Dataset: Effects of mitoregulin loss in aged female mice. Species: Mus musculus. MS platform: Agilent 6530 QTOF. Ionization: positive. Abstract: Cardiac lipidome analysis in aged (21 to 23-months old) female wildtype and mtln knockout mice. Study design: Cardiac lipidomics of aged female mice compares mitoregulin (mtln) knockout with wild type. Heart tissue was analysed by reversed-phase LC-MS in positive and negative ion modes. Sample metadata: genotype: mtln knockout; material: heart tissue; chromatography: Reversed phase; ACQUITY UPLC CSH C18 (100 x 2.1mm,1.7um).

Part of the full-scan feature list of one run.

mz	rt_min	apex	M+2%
1004.864	13.16	1.2e5	-
946.787	13.18	1.9e6	-
1016.864	13.18	1.6e5	-
1030.878	13.18	1.0e5	-
951.742	13.20	1.1e5	-
967.714	13.20	2.9e4	-
972.800	13.22	1.7e5	-
858.752	13.24	3.2e4	20
884.767	13.29	5.8e4	19
996.799	13.33	8.5e4	-
794.721	13.33	6.7e4	14
927.740	13.35	1.1e5	20
943.711	13.35	2.8e4	28
992.861	13.36	1.7e5	24
1006.876	13.36	1.2e5	23
953.756	13.36	7.5e4	21
714.616	13.36	4.1e4	15
922.784	13.37	1.8e6	24
948.799	13.37	1.3e6	25
1018.875	13.37	1.1e5	25
1032.890	13.37	7.2e4	25
820.737	13.40	4.0e5	15
890.813	13.40	6.9e4	19
904.827	13.40	4.5e4	19
998.812	13.42	7.2e4	-
934.782	13.42	2.7e4	-
846.754	13.44	1.3e6	19
916.830	13.44	1.9e5	19
930.847	13.44	1.2e5	20
851.708	13.44	6.5e4	16
852.709	13.44	3.5e4	9
877.723	13.48	1.3e5	17
893.695	13.48	3.2e4	27
956.860	13.50	3.0e5	21
872.767	13.51	4.2e6	20
942.844	13.51	5.2e5	22
875.003	13.51	4.2e4	-
928.823	13.52	3.9e4	-
898.781	13.55	7.0e6	22
900.010	13.55	2.7e5	-
903.738	13.55	1.6e5	17
954.838	13.55	6.0e4	-
919.708	13.55	3.8e4	28
968.858	13.56	7.6e5	24
982.873	13.56	4.2e5	23
1000.822	13.59	3.0e4	27
896.764	13.61	6.6e5	-
966.839	13.61	6.1e4	-
980.853	13.61	5.0e4	-
922.779	13.62	1.9e6	-
992.854	13.62	1.8e5	-
1006.868	13.62	1.1e5	58
927.764	13.63	9.2e4	-
928.743	13.64	5.9e4	-
948.796	13.68	1.3e6	27
1018.871	13.68	9.9e4	29
690.612	13.68	5.6e4	13
929.747	13.68	4.9e4	-
369.348	13.68	2.5e4	5
974.810	13.69	1.3e5	31
1032.886	13.69	6.8e4	-
834.747	13.69	3.6e4	24
860.771	13.71	1.2e5	16
954.760	13.71	6.9e4	-
886.789	13.76	1.4e5	19
929.761	13.80	9.3e4	-
968.867	13.80	5.1e4	-
955.775	13.80	4.8e4	-
903.745	13.80	3.2e4	-
898.791	13.81	5.5e5	-
994.884	13.81	1.2e5	28
872.774	13.81	1.0e5	-
1008.899	13.81	8.7e4	24
912.806	13.81	5.6e4	-
1020.897	13.81	5.3e4	29
982.881	13.81	4.2e4	24
1034.913	13.81	3.8e4	26
924.808	13.82	1.5e6	24
950.822	13.82	7.8e5	24
829.804	13.85	7.7e5	15
913.889	13.85	8.7e4	18
834.758	13.85	3.4e4	-
796.743	13.87	6.5e4	14
828.792	13.87	4.2e4	-
976.838	13.88	1.0e5	25
906.841	13.88	6.3e4	19
822.762	13.89	5.7e5	15
892.838	13.89	8.4e4	19
936.807	13.89	3.4e4	-
853.733	13.91	6.9e4	17
848.779	13.93	2.3e6	19
918.857	13.93	3.1e5	20
932.871	13.93	1.8e5	20
895.722	13.94	2.5e4	-
879.751	13.95	1.2e5	18
944.873	13.96	6.3e5	22
958.888	13.96	3.4e5	21
930.853	13.96	5.0e4	-
874.795	13.97	6.2e6	21
876.023	13.97	2.3e5	-
877.164	13.97	2.7e4	-
900.811	14.00	6.3e6	23
956.870	14.01	5.2e4	-
970.889	14.02	6.3e5	23
984.904	14.03	3.5e5	23
905.768	14.06	1.4e5	18
921.738	14.06	3.3e4	28
926.824	14.09	6.5e5	23
996.900	14.09	5.5e4	-
1010.915	14.09	3.9e4	23
931.777	14.12	3.4e4	-
924.807	14.13	4.8e5	-
976.838	14.13	1.0e5	-
994.883	14.13	3.5e4	-
950.823	14.14	1.0e6	-
1020.899	14.14	6.9e4	-
1008.897	14.14	2.7e4	-
955.782	14.15	8.0e4	-
1034.914	14.15	5.3e4	-
836.773	14.15	4.4e4	18
862.790	14.19	1.2e5	18
1002.851	14.19	2.8e4	-
932.833	14.19	2.6e4	-
888.806	14.22	2.2e5	18
914.822	14.23	1.3e5	21
978.853	14.27	1.1e5	26
957.791	14.27	3.7e4	-
1022.911	14.27	2.9e4	33
952.835	14.28	3.8e5	23
932.801	14.29	2.6e4	-
909.829	14.30	3.5e4	-
908.813	14.32	5.3e4	-
824.767	14.34	3.3e5	14
920.858	14.34	3.1e5	19
934.874	14.34	1.8e5	19
894.840	14.34	5.1e4	19
850.784	14.35	2.2e6	19
876.801	14.36	4.7e6	21
960.894	14.36	3.0e5	20
879.034	14.36	4.9e4	-
946.879	14.38	5.5e5	22
932.857	14.39	4.8e4	-
902.819	14.40	4.3e6	23
958.879	14.40	4.0e4	-
972.893	14.41	4.9e5	23
986.908	14.41	2.7e5	22
928.835	14.42	6.9e5	23
882.764	14.42	5.0e4	-
907.781	14.44	1.5e5	20
369.354	14.45	8.8e4	-
955.860	14.46	9.7e4	-
933.809	14.46	3.1e4	-
978.859	14.48	9.5e4	-
1004.873	14.48	4.4e4	-
952.843	14.49	1.4e5	-
890.825	14.51	2.2e5	19
954.857	14.51	1.7e5	-
864.808	14.51	9.7e4	19
860.811	14.52	2.9e4	20
916.839	14.53	1.9e5	22
942.854	14.54	5.6e4	-
980.871	14.55	9.1e4	-
911.818	14.59	2.6e4	-
878.824	14.60	1.3e6	20
852.807	14.60	2.7e5	16
948.901	14.60	2.3e5	21
962.914	14.60	1.8e5	20
922.882	14.60	5.0e4	-
883.778	14.60	4.5e4	21
904.840	14.61	2.0e6	22
930.856	14.61	6.9e5	23
974.918	14.61	3.0e5	22
988.932	14.61	2.3e5	23
909.796	14.61	7.1e4	-
1000.933	14.62	7.8e4	-
956.872	14.64	2.6e5	-
1014.948	14.64	6.3e4	-
982.888	14.65	8.4e4	-
1026.949	14.65	2.7e4	-
1006.889	14.66	5.2e4	-
1040.963	14.66	2.6e4	-
918.857	14.68	8.5e4	28
892.841	14.68	4.8e4	26
862.829	14.68	3.9e4	21
836.813	14.68	2.7e4	16
944.872	14.70	7.4e4	-
970.886	14.71	3.9e4	-
1008.904	14.71	3.8e4	-
965.893	14.73	2.7e4	-
938.856	14.73	2.5e4	-
932.872	14.75	2.5e5	22
906.855	14.75	2.5e5	20
958.887	14.75	2.4e5	-
880.837	14.75	7.3e4	20
976.932	14.75	5.9e4	25
1028.963	14.75	5.7e4	-
1016.960	14.75	5.3e4	27
1002.948	14.75	5.2e4	27
1042.978	14.75	4.5e4	-
991.943	14.75	4.2e4	-
984.903	14.77	1.2e5	-
946.885	14.80	3.4e4	-
317.146	14.81	4.6e4	-
972.901	14.81	3.3e4	-
960.902	14.86	8.2e4	-
918.953	14.90	3.5e4	26
848.891	14.93	3.6e4	-
948.019	14.99	4.2e4	-
303.142	14.99	3.6e4	-
303.130	15.07	3.4e4	-
974.982	15.07	3.3e4	-
1263.207	15.09	8.6e5	53
1332.289	15.18	2.4e5	16
102.128	17.60	2.8e6	-
116.144	17.60	8.1e5	-
130.159	17.60	9.5e4	-
